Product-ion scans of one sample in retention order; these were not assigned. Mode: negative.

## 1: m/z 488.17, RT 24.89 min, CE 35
moz <- c(147.03, 164.05, 165.10, 179.03, 222.06, 236.02, 237.07, 260.12, 290.15, 291.21, 308.14, 309.17, 416.04, 417.10)
h <- c(850, 9999, 2020, 2612, 2224, 8217, 2314, 1389, 2129, 776, 9784, 3423, 1877, 676)

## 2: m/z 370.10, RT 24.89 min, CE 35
moz <- c(320.17, 323.13, 324.12, 350.17)
h <- c(260, 2113, 9999, 935)

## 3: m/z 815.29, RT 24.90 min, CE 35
moz <- c(307.81, 308.45, 325.91, 331.09, 434.23, 487.30, 566.40, 586.49, 652.32, 743.19, 755.17, 770.85, 791.22, 796.91)
h <- c(1461, 721, 1345, 937, 2341, 3296, 1273, 794, 1435, 1913, 9999, 1027, 1247, 3051)

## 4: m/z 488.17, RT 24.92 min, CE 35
moz <- c(146.92, 164.07, 174.03, 179.03, 186.11, 222.16, 236.02, 246.21, 248.11, 260.08, 290.18, 308.18, 416.24, 440.19)
h <- c(532, 6318, 428, 1330, 803, 1213, 5009, 323, 415, 731, 1503, 9999, 868, 337)

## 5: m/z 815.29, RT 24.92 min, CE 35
moz <- c(244.11, 326.14, 437.68, 451.34, 477.50, 491.50, 539.61, 591.31, 633.19, 635.06, 645.22, 652.73, 677.35, 753.36)
h <- c(4328, 3842, 3720, 6000, 3623, 4870, 3630, 7792, 3261, 3547, 4353, 8817, 2956, 9999)

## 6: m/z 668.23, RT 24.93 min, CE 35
moz <- c(236.07, 237.11, 278.14, 309.03, 326.07, 327.18, 503.26, 504.58, 506.07, 561.47, 579.03, 623.14, 625.17, 651.02)
h <- c(1473, 1648, 878, 223, 9999, 8974, 1820, 306, 765, 319, 666, 3205, 304, 307)

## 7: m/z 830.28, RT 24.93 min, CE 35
moz <- c(236.10, 248.19, 260.26, 266.13, 278.03, 308.20, 326.10, 412.00, 416.21, 488.01, 503.24, 550.13, 668.44, 812.19)
h <- c(4519, 355, 508, 1306, 492, 389, 9999, 330, 815, 332, 1617, 486, 870, 708)

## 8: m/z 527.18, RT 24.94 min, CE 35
moz <- c(183.16, 213.05, 237.21, 239.18, 365.20, 375.11, 407.30, 411.25, 429.29, 437.16, 464.95, 467.16, 483.42, 509.15)
h <- c(818, 1836, 1442, 882, 8837, 3354, 9999, 1315, 2751, 5195, 1032, 1011, 2379, 3776)

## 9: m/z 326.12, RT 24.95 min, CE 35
moz <- c(100.97, 160.93, 164.07, 206.08, 236.02, 246.10, 248.20, 264.03, 266.16, 278.08, 308.06)
h <- c(251, 348, 2741, 1703, 9999, 388, 260, 264, 629, 5986, 1283)

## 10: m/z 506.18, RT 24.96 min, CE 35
moz <- c(163.94, 206.19, 236.12, 262.88, 326.18, 340.76, 343.27, 344.28, 389.91, 415.01, 416.24, 459.31, 476.01, 488.48)
h <- c(1589, 438, 929, 871, 9999, 619, 794, 538, 397, 882, 480, 473, 459, 825)

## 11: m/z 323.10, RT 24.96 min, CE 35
moz <- c(100.95, 113.02, 125.04, 142.99, 160.99, 178.98, 203.01, 215.05, 221.03, 233.08, 263.14, 275.02, 277.15, 305.11)
h <- c(2132, 2282, 857, 4687, 9999, 2976, 1496, 685, 1220, 6640, 908, 771, 3830, 4216)

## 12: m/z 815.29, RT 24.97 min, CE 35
moz <- c(370.50)
h <- c(9999)

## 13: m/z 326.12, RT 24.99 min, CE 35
moz <- c(101.03, 161.02, 164.02, 206.15, 236.10, 246.21, 248.14, 264.01, 266.04, 278.12, 307.99)
h <- c(211, 324, 2866, 2016, 9999, 481, 398, 344, 771, 5844, 1390)

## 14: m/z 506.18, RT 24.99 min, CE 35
moz <- c(163.88, 227.33, 236.26, 280.15, 298.99, 323.19, 326.10, 341.22, 370.34, 415.29, 416.23, 459.41, 476.43, 488.52)
h <- c(268, 503, 723, 443, 288, 207, 9999, 1612, 550, 248, 711, 212, 368, 887)

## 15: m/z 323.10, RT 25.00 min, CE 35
moz <- c(100.86, 112.98, 143.00, 161.01, 179.05, 184.95, 203.11, 214.95, 220.99, 233.10, 275.11, 277.10, 293.06, 305.17)
h <- c(2739, 3542, 3564, 9999, 1947, 697, 1291, 757, 2407, 7157, 640, 2502, 1014, 5947)

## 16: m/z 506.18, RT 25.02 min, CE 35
moz <- c(160.97, 163.85, 179.09, 236.13, 278.17, 325.07, 326.09, 341.14, 343.39, 344.31, 460.29, 461.61, 488.53, 496.49)
h <- c(1922, 873, 1457, 1582, 765, 1034, 9999, 991, 760, 1185, 758, 923, 1337, 1240)

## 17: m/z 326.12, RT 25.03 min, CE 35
moz <- c(101.05, 161.02, 164.04, 206.07, 236.04, 246.18, 248.20, 264.09, 266.19, 278.11, 308.14)
h <- c(237, 216, 2546, 2737, 9999, 493, 308, 392, 713, 5771, 1792)

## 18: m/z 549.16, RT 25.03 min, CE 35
moz <- c(384.16, 387.38, 459.07, 503.22)
h <- c(401, 375, 959, 9999)

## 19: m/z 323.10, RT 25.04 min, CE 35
moz <- c(100.85, 112.98, 118.92, 125.03, 143.02, 160.98, 178.97, 203.09, 221.05, 233.00, 235.09, 277.13, 293.13, 305.09)
h <- c(2519, 2868, 649, 770, 4314, 9999, 2671, 1344, 1665, 7875, 760, 2842, 819, 5805)

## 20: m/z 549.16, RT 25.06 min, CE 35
moz <- c(387.29, 459.10, 477.62, 503.26)
h <- c(299, 1146, 282, 9999)

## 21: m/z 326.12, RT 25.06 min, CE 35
moz <- c(164.09, 165.07, 206.02, 207.16, 236.04, 237.00, 247.23, 249.14, 265.00, 267.18, 278.46, 279.09, 280.99, 309.07)
h <- c(1581, 2661, 2314, 4597, 2759, 9999, 1027, 764, 1227, 1051, 1256, 7729, 1218, 5742)

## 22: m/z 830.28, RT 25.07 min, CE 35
moz <- c(236.06, 278.14, 308.11, 326.08, 402.20, 413.27, 487.07, 488.30, 503.30, 590.61, 650.44, 665.30, 667.47, 740.19)
h <- c(662, 1329, 1322, 9999, 617, 393, 543, 893, 2057, 729, 727, 1372, 420, 387)

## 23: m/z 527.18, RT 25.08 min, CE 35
moz <- c(212.94, 237.17, 347.28, 365.21, 375.20, 387.13, 407.29, 411.35, 429.38, 437.25, 449.08, 467.16, 483.14, 509.36)
h <- c(809, 915, 428, 9999, 768, 548, 4409, 580, 1149, 2539, 480, 623, 1073, 1409)

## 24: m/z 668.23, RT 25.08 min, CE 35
moz <- c(235.91, 237.06, 261.13, 279.12, 309.18, 326.11, 327.06, 347.09, 503.31, 504.24, 507.16, 579.08, 609.11, 623.21)
h <- c(1433, 1571, 930, 1135, 845, 9999, 7729, 823, 3945, 3010, 997, 820, 875, 8354)

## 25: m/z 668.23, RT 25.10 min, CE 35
moz <- c(206.04, 236.03, 260.21, 278.20, 307.86, 326.14, 503.29, 505.82, 577.50)
h <- c(679, 1940, 220, 1449, 331, 9999, 2481, 453, 247)

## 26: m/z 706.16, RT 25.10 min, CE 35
moz <- c(349.05, 379.05, 451.16, 454.12, 481.07, 496.15, 526.21, 541.25, 544.01, 554.06, 586.26, 615.58, 616.20)
h <- c(627, 3249, 300, 305, 233, 296, 3786, 296, 1104, 245, 507, 1899, 9999)

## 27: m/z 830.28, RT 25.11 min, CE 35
moz <- c(235.79, 264.12, 278.09, 326.18, 443.51, 500.27, 502.55, 503.21, 650.36, 665.53, 668.18, 710.67, 747.37, 794.64)
h <- c(1848, 580, 1858, 9999, 614, 538, 1672, 2900, 893, 497, 3220, 604, 715, 1424)

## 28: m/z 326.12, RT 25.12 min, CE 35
moz <- c(164.13, 165.05, 206.10, 207.14, 236.22, 237.08, 247.25, 264.61, 265.29, 278.09, 279.16, 281.07, 308.60, 309.21)
h <- c(2168, 2104, 1986, 8119, 3801, 9999, 2130, 1338, 1445, 1310, 7182, 1310, 688, 6171)

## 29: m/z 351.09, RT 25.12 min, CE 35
moz <- c(142.92, 179.04, 189.10, 305.04, 320.14, 323.20)
h <- c(236, 275, 343, 9999, 512, 407)

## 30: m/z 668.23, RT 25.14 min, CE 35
moz <- c(206.14, 236.01, 245.99, 264.24, 278.07, 325.59, 326.21, 503.29, 547.05, 578.56)
h <- c(828, 2256, 212, 348, 1125, 655, 9999, 2732, 250, 244)

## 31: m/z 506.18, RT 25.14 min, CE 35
moz <- c(323.12, 326.14, 327.16, 341.20, 342.15, 344.20, 362.85, 387.15, 407.76, 417.16, 461.30, 477.23, 485.15, 489.16)
h <- c(1402, 3486, 9999, 1714, 3418, 1263, 1058, 2206, 1485, 2729, 5073, 1078, 1071, 2142)

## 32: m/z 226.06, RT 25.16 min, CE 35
moz <- c(178.93, 179.93, 182.15)
h <- c(1504, 9999, 515)

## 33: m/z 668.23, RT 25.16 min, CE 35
moz <- c(235.98, 237.04, 247.17, 278.21, 326.08, 327.14, 341.08, 489.30, 503.19, 504.31, 579.13, 588.39, 623.32, 651.16)
h <- c(1671, 947, 840, 915, 9999, 9452, 1020, 1246, 1878, 2309, 2026, 807, 2668, 1133)

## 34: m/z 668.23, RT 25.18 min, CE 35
moz <- c(206.05, 236.05, 278.12, 308.10, 326.14, 503.23, 578.46)
h <- c(1242, 1802, 687, 583, 9999, 2654, 269)

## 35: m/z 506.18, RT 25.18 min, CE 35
moz <- c(237.05, 323.21, 326.26, 327.17, 342.18, 345.41, 387.49, 401.46, 417.48, 429.23, 447.22, 461.02, 463.23, 489.26)
h <- c(2254, 2287, 2232, 5820, 3886, 2276, 1485, 1966, 3408, 3137, 2010, 9999, 2158, 1466)

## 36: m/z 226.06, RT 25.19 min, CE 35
moz <- c(123.90, 154.18, 161.88, 179.14, 180.10, 182.02, 198.33)
h <- c(208, 254, 362, 3034, 9999, 307, 401)

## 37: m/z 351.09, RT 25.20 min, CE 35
moz <- c(142.84, 179.02, 189.01, 305.13, 320.14, 323.19)
h <- c(291, 393, 502, 9999, 680, 323)

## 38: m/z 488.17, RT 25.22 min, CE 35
moz <- c(163.96, 169.04, 187.21, 236.10, 237.15, 249.21, 264.56, 290.32, 291.13, 308.07, 309.14, 322.85, 445.28, 470.60)
h <- c(2932, 462, 948, 1406, 621, 405, 1442, 1343, 903, 5668, 9999, 611, 1005, 626)

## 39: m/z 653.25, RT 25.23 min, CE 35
moz <- c(206.10, 236.12, 246.23, 264.07, 278.33, 308.08, 326.12, 397.02, 490.51, 579.41, 593.36, 613.47, 634.42, 635.37)
h <- c(1063, 1778, 801, 454, 259, 451, 9999, 241, 610, 574, 460, 270, 364, 608)

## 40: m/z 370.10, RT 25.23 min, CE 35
moz <- c(280.00, 323.10, 324.13, 350.14)
h <- c(262, 6747, 9999, 850)

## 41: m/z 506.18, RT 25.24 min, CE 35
moz <- c(178.91, 323.04, 326.06, 327.24, 341.11, 342.15, 344.56, 416.08, 417.30, 435.03, 461.12, 463.18, 471.06, 489.20)
h <- c(2253, 757, 1943, 4707, 3437, 891, 2336, 1141, 3794, 757, 9999, 1406, 1055, 1876)

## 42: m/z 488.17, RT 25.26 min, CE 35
moz <- c(146.94, 164.03, 165.08, 179.03, 186.14, 236.03, 237.15, 248.10, 290.13, 308.12, 309.14, 323.13, 416.07, 470.17)
h <- c(330, 3806, 376, 499, 997, 3369, 478, 696, 970, 9999, 1820, 521, 568, 373)

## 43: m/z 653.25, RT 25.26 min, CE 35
moz <- c(206.09, 236.02, 246.22, 278.16, 311.20, 326.06, 328.22, 404.21, 429.40, 447.40, 473.22, 491.21, 565.20, 635.07)
h <- c(475, 1158, 223, 331, 363, 9999, 249, 269, 436, 415, 513, 511, 224, 426)

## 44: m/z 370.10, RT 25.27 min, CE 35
moz <- c(323.15, 324.17, 350.11)
h <- c(5063, 9999, 558)

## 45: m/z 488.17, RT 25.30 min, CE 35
moz <- c(164.08, 178.95, 186.10, 236.10, 246.18, 248.16, 290.13, 308.12, 416.03)
h <- c(1798, 209, 1334, 1307, 277, 821, 939, 9999, 306)

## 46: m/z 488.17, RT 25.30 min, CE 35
moz <- c(147.07, 164.02, 165.11, 178.96, 186.04, 187.11, 222.08, 236.13, 237.08, 248.10, 290.11, 308.11, 309.20, 415.98)
h <- c(565, 3237, 467, 374, 1006, 366, 369, 2832, 493, 737, 875, 9999, 2568, 491)

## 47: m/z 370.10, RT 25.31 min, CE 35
moz <- c(323.15, 324.12, 350.10)
h <- c(2007, 9999, 479)

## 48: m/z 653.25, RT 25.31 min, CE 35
moz <- c(206.09, 235.96, 246.00, 264.27, 308.06, 311.05, 326.13, 473.33, 491.23, 532.34, 535.68, 546.46, 562.93, 635.11)
h <- c(773, 1263, 612, 374, 580, 334, 9999, 603, 461, 407, 399, 658, 1678, 430)

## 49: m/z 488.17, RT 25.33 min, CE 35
moz <- c(164.06, 186.11, 198.21, 236.13, 246.21, 248.15, 290.12, 308.12, 416.10)
h <- c(1490, 1258, 200, 1112, 242, 528, 825, 9999, 226)

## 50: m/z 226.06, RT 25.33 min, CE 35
moz <- c(89.98, 161.84, 178.87, 180.03)
h <- c(230, 227, 1909, 9999)

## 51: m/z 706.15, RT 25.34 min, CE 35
moz <- c(349.06, 379.00, 526.19, 543.96, 585.55, 586.23, 616.06)
h <- c(376, 2407, 3003, 688, 472, 583, 9999)

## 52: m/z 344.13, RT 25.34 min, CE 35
moz <- c(112.96, 118.96, 131.00, 142.99, 146.90, 160.94, 164.08, 178.99, 182.05, 300.21, 326.03)
h <- c(483, 455, 336, 725, 281, 914, 4440, 9999, 200, 358, 501)

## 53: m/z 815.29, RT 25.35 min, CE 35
moz <- c(249.23, 291.14, 326.14, 488.00, 570.50, 609.12, 634.25, 636.26, 649.81, 652.36, 717.41, 718.91, 770.95, 796.49)
h <- c(1813, 3725, 3564, 8847, 3444, 3117, 2107, 2114, 2269, 2274, 2086, 2008, 2903, 9999)

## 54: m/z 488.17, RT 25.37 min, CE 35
moz <- c(147.05, 164.08, 186.10, 228.14, 236.07, 246.08, 248.14, 290.09, 308.17, 416.05)
h <- c(214, 1228, 1476, 233, 967, 211, 767, 969, 9999, 304)

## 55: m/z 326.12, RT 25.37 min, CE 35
moz <- c(100.93, 160.94, 164.12, 174.04, 206.06, 236.03, 246.11, 248.12, 264.06, 266.16, 278.15, 308.06)
h <- c(301, 248, 3100, 588, 7831, 9999, 1682, 302, 1471, 787, 5981, 3513)

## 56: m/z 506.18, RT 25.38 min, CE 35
moz <- c(160.91, 163.96, 178.88, 206.01, 236.04, 280.97, 326.07, 331.99, 341.11, 365.24, 416.03, 460.25, 467.14, 488.26)
h <- c(1038, 969, 641, 746, 874, 887, 9999, 392, 3447, 609, 431, 478, 420, 748)

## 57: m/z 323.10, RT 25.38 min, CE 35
moz <- c(100.97, 112.90, 125.05, 130.87, 143.01, 160.90, 179.05, 203.15, 221.02, 233.11, 235.15, 275.18, 277.14, 305.06)
h <- c(2697, 3571, 710, 742, 6074, 9999, 3286, 1714, 1120, 7084, 708, 801, 2507, 4336)

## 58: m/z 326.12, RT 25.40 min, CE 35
moz <- c(101.03, 164.11, 174.11, 206.06, 236.12, 246.21, 248.15, 264.11, 266.09, 278.09, 308.03)
h <- c(231, 2937, 351, 6674, 9999, 1261, 295, 1197, 659, 6064, 3706)

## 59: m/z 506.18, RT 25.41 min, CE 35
moz <- c(160.97, 164.12, 178.97, 236.24, 262.75, 278.13, 326.15, 327.85, 341.12, 416.19, 460.05, 462.14, 479.35, 488.28)
h <- c(673, 1012, 1617, 855, 342, 361, 9999, 444, 2741, 671, 698, 316, 330, 467)

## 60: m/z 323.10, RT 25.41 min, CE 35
moz <- c(100.84, 113.00, 124.86, 142.93, 161.00, 178.94, 203.00, 215.02, 221.04, 233.06, 234.83, 275.13, 277.03, 305.09)
h <- c(2306, 3596, 911, 6288, 9999, 3383, 958, 972, 1705, 8481, 1113, 1052, 3105, 4841)

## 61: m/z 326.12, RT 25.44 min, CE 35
moz <- c(160.91, 164.02, 174.07, 206.04, 236.03, 246.18, 248.16, 264.18, 266.08, 278.11, 308.08)
h <- c(371, 3054, 235, 4321, 9999, 1007, 422, 961, 518, 6777, 2697)

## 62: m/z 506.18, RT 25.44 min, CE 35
moz <- c(160.82, 163.92, 236.06, 262.92, 322.96, 326.12, 341.10, 343.19, 344.19, 370.14, 415.13, 416.25, 487.29, 488.35)
h <- c(549, 904, 895, 435, 512, 9999, 1373, 473, 352, 500, 496, 712, 464, 343)

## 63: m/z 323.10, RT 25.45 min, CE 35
moz <- c(98.99, 100.94, 112.98, 118.89, 124.99, 142.98, 160.98, 179.00, 203.01, 221.07, 233.01, 277.13, 293.06, 305.17)
h <- c(626, 2134, 2934, 583, 670, 5834, 9999, 3781, 1001, 1337, 5908, 2729, 685, 4863)

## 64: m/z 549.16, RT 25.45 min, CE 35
moz <- c(383.34, 384.17, 386.88, 458.99, 503.24, 531.14)
h <- c(837, 439, 377, 1703, 9999, 524)

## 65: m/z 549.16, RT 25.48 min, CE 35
moz <- c(291.09, 379.05, 383.08, 384.15, 401.15, 458.47, 459.25, 503.24)
h <- c(254, 223, 236, 332, 409, 317, 1805, 9999)

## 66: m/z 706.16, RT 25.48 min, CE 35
moz <- c(349.03, 379.06, 454.05, 481.05, 526.07, 544.10, 554.14, 586.17, 615.50, 616.13)
h <- c(573, 2600, 201, 244, 3315, 862, 228, 395, 1295, 9999)

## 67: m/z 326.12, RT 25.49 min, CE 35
moz <- c(164.10, 165.06, 205.54, 206.47, 207.21, 236.03, 237.10, 247.11, 265.10, 267.16, 278.02, 279.06, 281.08, 308.95)
h <- c(1095, 2104, 652, 1111, 3713, 2510, 9999, 795, 988, 521, 417, 7919, 1077, 2488)

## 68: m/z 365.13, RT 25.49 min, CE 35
moz <- c(116.01, 159.02, 185.13, 203.03, 287.10)
h <- c(242, 531, 362, 9999, 316)

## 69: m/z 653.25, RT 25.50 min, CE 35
moz <- c(236.41, 254.32, 259.80, 278.32, 279.36, 326.08, 327.08, 350.25, 477.23, 510.21, 558.31, 564.23, 582.39, 623.15)
h <- c(1653, 1312, 1501, 4060, 1290, 9999, 6821, 2256, 3737, 1262, 1451, 5444, 2132, 1257)

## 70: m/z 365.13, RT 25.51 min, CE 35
moz <- c(116.04, 159.07, 184.97, 203.10, 287.18)
h <- c(302, 417, 423, 9999, 452)

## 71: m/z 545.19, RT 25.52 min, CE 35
moz <- c(278.04, 293.20, 350.04, 362.01, 365.20, 379.99, 383.19, 425.22, 455.11, 456.47, 485.22, 515.55, 528.07)
h <- c(229, 240, 356, 219, 3884, 2024, 431, 1401, 9999, 370, 328, 224, 397)

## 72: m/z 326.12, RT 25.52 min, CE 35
moz <- c(164.06, 165.07, 206.21, 207.16, 236.00, 237.09, 247.23, 265.16, 267.14, 278.32, 279.15, 281.11, 283.25, 309.12)
h <- c(1675, 2297, 1052, 3186, 2553, 9999, 844, 559, 484, 1209, 7021, 1047, 590, 3029)

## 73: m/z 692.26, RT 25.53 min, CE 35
moz <- c(206.13, 236.03, 248.06, 278.13, 307.87, 319.94, 326.13, 350.15, 365.28, 529.25, 530.43, 572.32, 584.22, 602.28)
h <- c(334, 1950, 424, 626, 268, 336, 9999, 1376, 3571, 419, 483, 473, 284, 584)

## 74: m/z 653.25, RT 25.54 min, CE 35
moz <- c(230.16, 236.25, 237.57, 239.26, 326.18, 327.08, 447.26, 474.71, 489.49, 564.21, 578.35, 594.19, 608.47, 635.81)
h <- c(1391, 3830, 750, 1577, 9999, 6620, 1075, 1471, 1319, 3320, 932, 3772, 3357, 6230)

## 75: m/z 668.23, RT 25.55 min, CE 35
moz <- c(206.11, 235.96, 245.99, 260.13, 278.20, 326.15, 503.33)
h <- c(421, 2488, 241, 205, 793, 9999, 1362)

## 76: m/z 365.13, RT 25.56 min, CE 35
moz <- c(115.95, 159.06, 185.07, 203.14, 287.20)
h <- c(266, 521, 401, 9999, 344)

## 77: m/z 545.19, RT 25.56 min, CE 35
moz <- c(191.21, 320.27, 350.06, 365.29, 380.01, 425.14, 436.21, 455.17, 457.33, 485.38, 498.09)
h <- c(292, 412, 606, 6591, 1461, 1127, 206, 9999, 216, 206, 252)

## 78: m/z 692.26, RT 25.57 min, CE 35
moz <- c(235.98, 260.08, 278.15, 308.11, 326.11, 350.23, 365.18, 512.23, 527.27, 530.13, 584.20, 601.44, 602.20)
h <- c(1954, 333, 1421, 272, 9999, 538, 3625, 224, 231, 384, 221, 221, 265)

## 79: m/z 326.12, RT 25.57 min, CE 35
moz <- c(164.04, 165.04, 206.13, 207.05, 236.16, 237.02, 247.21, 249.21, 255.10, 267.16, 279.07, 283.05, 291.25, 309.17)
h <- c(1089, 2785, 995, 2135, 4382, 9696, 842, 489, 746, 528, 9999, 680, 767, 2815)

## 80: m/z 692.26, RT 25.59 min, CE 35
moz <- c(206.18, 236.00, 248.04, 278.08, 326.13, 350.01, 365.20, 512.22, 584.14, 601.39, 602.26)
h <- c(266, 1958, 218, 1411, 9999, 424, 4262, 231, 284, 292, 315)

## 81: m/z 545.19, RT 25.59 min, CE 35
moz <- c(262.87, 333.16, 349.97, 365.32, 380.02, 383.20, 425.23, 440.04, 455.18, 458.67, 467.29, 473.39, 485.23, 509.48)
h <- c(361, 482, 598, 7045, 2470, 472, 713, 316, 9999, 270, 420, 241, 685, 509)

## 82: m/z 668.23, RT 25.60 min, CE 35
moz <- c(236.03, 278.04, 308.14, 326.06, 503.23)
h <- c(2702, 799, 289, 9999, 1117)

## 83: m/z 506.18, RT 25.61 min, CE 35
moz <- c(299.14, 327.20, 341.17, 344.39, 345.33, 374.23, 416.27, 417.29, 446.37, 461.23, 463.15, 488.31, 489.33, 498.32)
h <- c(1490, 1188, 676, 862, 724, 741, 1653, 2138, 701, 9999, 1445, 1214, 802, 931)

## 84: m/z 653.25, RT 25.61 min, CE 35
moz <- c(236.94, 278.08, 326.06, 327.05, 473.90, 474.99, 489.47, 492.38, 530.18, 534.52, 564.08, 564.78, 577.79, 635.78)
h <- c(3105, 2817, 6508, 9999, 1255, 1794, 1402, 4934, 1494, 2088, 4855, 3820, 1495, 2303)

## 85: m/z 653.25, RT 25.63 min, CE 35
moz <- c(235.93, 248.18, 266.15, 278.15, 326.13)
h <- c(2920, 264, 201, 636, 9999)

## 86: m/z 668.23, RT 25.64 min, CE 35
moz <- c(236.01, 260.25, 278.17, 326.07, 503.28)
h <- c(1875, 412, 966, 9999, 964)

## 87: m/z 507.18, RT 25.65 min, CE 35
moz <- c(299.19, 301.05, 327.16, 344.29, 345.38, 350.33, 416.44, 417.33, 425.78, 460.52, 461.23, 470.25, 488.45, 489.29)
h <- c(1557, 992, 2301, 2649, 1030, 927, 4360, 5273, 1322, 2544, 9999, 1605, 2447, 2829)

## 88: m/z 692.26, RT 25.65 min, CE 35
moz <- c(236.10, 237.06, 248.12, 278.16, 326.09, 327.04, 350.23, 365.30, 366.26, 530.95, 602.34)
h <- c(1970, 452, 380, 820, 9999, 1361, 412, 2917, 683, 448, 300)

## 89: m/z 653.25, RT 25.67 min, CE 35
moz <- c(236.04, 278.06, 326.02)
h <- c(2934, 939, 9999)

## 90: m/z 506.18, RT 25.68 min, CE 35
moz <- c(298.98, 326.16, 327.11, 344.09, 345.19, 359.20, 365.14, 416.26, 417.44, 461.12, 463.24, 471.19, 488.38, 489.14)
h <- c(2001, 1160, 1058, 2505, 1396, 609, 837, 3596, 1410, 9999, 929, 1101, 614, 1695)

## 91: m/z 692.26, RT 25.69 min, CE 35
moz <- c(236.15, 237.14, 278.18, 279.00, 326.09, 327.08, 350.29, 365.21, 366.29, 602.29, 603.26)
h <- c(2080, 393, 1045, 218, 9999, 1335, 361, 3603, 509, 326, 299)

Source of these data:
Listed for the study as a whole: food metagenome, blank sample
Acquired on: LTQ-FT (Thermo Fisher Scientific)
Sample: food: Honey; organism: food metagenome
Study: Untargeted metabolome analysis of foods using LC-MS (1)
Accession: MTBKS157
